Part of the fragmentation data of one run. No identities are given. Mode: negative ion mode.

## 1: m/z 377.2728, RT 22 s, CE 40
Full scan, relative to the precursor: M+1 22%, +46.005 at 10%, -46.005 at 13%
84.8987 [709]
127.9060 [709]
301.7776 [881]
301.8130 [1000]

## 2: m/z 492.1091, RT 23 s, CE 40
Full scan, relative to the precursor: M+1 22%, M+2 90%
116.9830 [197]
184.8757 [547]
220.8535 [1000]
249.8755 [219]
258.0757 [224]
301.8073 [244]
456.1315 [772]
492.1081 [386]

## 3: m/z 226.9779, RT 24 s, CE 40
66.0083 [60]
68.9944 [1000]
112.9844 [911]
139.1116 [237]
160.8413 [68]
180.8307 [76]

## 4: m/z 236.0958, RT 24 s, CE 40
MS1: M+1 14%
63.9611 [536]
79.9560 [1000]
116.0526 [182]
126.1271 [72]
172.1328 [113]
188.1106 [118]
236.0954 [699]

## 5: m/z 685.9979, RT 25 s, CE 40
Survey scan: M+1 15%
71.9106 [83]
79.9562 [145]
98.9542 [85]
298.9423 [1000]
301.7972 [150]
566.4642 [85]

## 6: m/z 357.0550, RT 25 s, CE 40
68.9946 [958]
110.9557 [99]
112.9845 [1000]
112.9931 [136]
146.0659 [99]
295.1225 [96]
301.7963 [130]

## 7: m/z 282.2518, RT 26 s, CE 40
55.1042 [39]
58.4147 [43]
63.6774 [36]
74.5307 [35]
83.4040 [44]
150.0418 [69]
156.3424 [39]
202.3803 [44]
278.9550 [41]
282.2519 [1000]

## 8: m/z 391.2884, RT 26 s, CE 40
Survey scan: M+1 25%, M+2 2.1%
59.0126 [1000]

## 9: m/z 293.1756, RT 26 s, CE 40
59.0125 [474]
96.9587 [981]
127.0001 [294]
129.0048 [139]
136.0886 [174]
141.0158 [110]
143.0206 [103]
192.1153 [111]
193.1590 [410]
220.1467 [246]
221.1545 [533]
236.1044 [396]
249.1865 [98]
293.1775 [1000]

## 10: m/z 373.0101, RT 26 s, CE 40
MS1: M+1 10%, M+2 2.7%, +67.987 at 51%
59.0125 [948]
127.0001 [1000]
141.0158 [758]
209.0033 [78]

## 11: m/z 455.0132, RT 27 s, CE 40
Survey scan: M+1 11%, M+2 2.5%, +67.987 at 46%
59.0125 [980]
126.9998 [971]
141.0155 [1000]
163.1927 [45]
209.0034 [125]
223.0206 [95]
291.0095 [96]
301.7837 [55]
314.3420 [51]
351.1427 [49]

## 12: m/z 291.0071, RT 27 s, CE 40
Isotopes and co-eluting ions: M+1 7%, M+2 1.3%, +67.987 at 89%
59.0125 [1000]
127.0000 [949]
141.0157 [423]

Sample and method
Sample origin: Homo sapiens
Instrument: Thermo Q Exactive HF hybrid Orbitrap
Study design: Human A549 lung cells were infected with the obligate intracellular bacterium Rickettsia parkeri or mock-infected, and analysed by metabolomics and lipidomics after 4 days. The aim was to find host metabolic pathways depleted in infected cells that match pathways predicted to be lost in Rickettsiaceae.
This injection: material: A549 cells; treatment: mock infection (DMEM only); strain: A549; time: 4 days
Title: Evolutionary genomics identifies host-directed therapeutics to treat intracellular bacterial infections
